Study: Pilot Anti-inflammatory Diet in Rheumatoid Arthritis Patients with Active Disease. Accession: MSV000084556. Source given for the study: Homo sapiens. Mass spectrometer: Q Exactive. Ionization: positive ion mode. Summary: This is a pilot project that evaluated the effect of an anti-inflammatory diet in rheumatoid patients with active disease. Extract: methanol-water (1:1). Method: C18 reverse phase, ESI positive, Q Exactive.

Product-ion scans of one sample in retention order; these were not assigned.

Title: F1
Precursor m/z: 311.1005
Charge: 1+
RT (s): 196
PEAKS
[137.0599, 0.428]
[161.0597, 0.128]
[187.0756, 0.196]
[191.0858, 0.106]
[219.0807, 0.249]
[247.0745, 0.181]
[247.1160, 0.080]
[251.1068, 0.630]
[279.1017, 0.457]
[311.0999, 1.000]

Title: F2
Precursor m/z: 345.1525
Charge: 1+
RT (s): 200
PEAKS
[145.0285, 0.310]
[146.0318, 0.252]
[151.0755, 0.054]
[152.0787, 0.045]
[175.0391, 0.035]
[177.0547, 1.000]
[178.0581, 0.963]
[207.0652, 0.057]
[208.0686, 0.076]
[345.1518, 0.052]

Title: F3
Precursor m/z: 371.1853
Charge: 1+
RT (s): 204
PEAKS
[133.0649, 0.172]
[137.0598, 1.000]
[151.0753, 0.237]
[163.0755, 0.198]
[166.0627, 0.182]
[177.0911, 0.159]
[181.0861, 0.951]
[207.1024, 0.283]
[356.1622, 0.388]
[371.1807, 0.600]

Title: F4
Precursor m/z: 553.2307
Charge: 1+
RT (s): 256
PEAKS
[189.9110, 0.035]
[282.1104, 0.409]
[294.1101, 1.000]
[385.4319, 0.041]

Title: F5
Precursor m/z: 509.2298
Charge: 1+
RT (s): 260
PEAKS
[60.0534, 0.023]
[86.0970, 0.034]
[112.0761, 0.046]
[167.1226, 0.026]
[238.1205, 0.129]
[294.1103, 0.554]
[352.1520, 1.000]
[509.2250, 0.086]

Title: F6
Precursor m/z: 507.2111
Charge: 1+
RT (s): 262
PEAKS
[51.0349, 0.049]
[180.0637, 0.069]
[219.0695, 0.066]
[308.1252, 0.112]
[350.1361, 1.000]

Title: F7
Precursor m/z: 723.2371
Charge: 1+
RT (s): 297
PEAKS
[84.0814, 0.107]
[156.0108, 0.113]
[170.0259, 0.110]
[186.0214, 0.098]
[188.0369, 0.114]
[212.0369, 0.177]
[298.0526, 0.093]
[366.0794, 0.268]
[368.0954, 0.228]
[412.0848, 1.000]

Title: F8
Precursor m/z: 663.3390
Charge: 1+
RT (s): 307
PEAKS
[187.0964, 0.037]
[238.2565, 0.031]
[289.1290, 0.027]
[338.1731, 1.000]
[348.1569, 0.604]
[350.1719, 0.231]
[351.1763, 0.297]
[352.1777, 0.120]
[638.1127, 0.036]

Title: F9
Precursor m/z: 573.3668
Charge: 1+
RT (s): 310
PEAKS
[86.0971, 0.045]
[112.0760, 0.117]
[113.0796, 0.057]
[201.0548, 0.109]
[202.0579, 0.128]
[246.1825, 0.206]
[286.1430, 0.080]
[287.1475, 0.106]
[288.1490, 0.089]
[350.1727, 1.000]

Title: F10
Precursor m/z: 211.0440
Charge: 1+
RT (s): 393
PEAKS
[113.9369, 0.067]
[119.9574, 1.000]
[137.9679, 0.434]
[151.0116, 0.107]
[152.0069, 0.632]
[168.0770, 0.180]
[169.0812, 0.064]
[187.9948, 0.115]

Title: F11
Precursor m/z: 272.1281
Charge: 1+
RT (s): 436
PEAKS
[63.0008, 0.047]
[129.9852, 0.067]
[135.0442, 0.369]
[164.0100, 0.064]
[201.0548, 1.000]
[230.1406, 0.532]
[231.1244, 0.196]
[272.1246, 0.593]

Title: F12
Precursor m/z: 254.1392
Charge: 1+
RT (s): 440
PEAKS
[152.0066, 0.072]
[172.0861, 0.052]
[195.0121, 0.220]
[237.0201, 0.050]
[254.1402, 1.000]

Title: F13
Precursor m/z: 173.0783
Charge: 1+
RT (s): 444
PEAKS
[56.9388, 0.033]
[87.0195, 0.191]
[130.0254, 0.087]
[130.0617, 0.077]
[173.0791, 1.000]

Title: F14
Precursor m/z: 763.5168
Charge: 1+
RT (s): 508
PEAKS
[59.0611, 0.366]
[60.0451, 0.087]
[101.0715, 1.000]
[174.2241, 0.065]
[355.0739, 0.071]

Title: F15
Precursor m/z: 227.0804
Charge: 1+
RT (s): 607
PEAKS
[160.0146, 0.089]
[161.0016, 0.082]
[161.0218, 0.096]
[173.9935, 1.000]
[174.9915, 0.086]
[175.9889, 0.174]
[183.0304, 0.435]
[186.0347, 0.114]
[186.0531, 0.125]
[227.0811, 0.099]
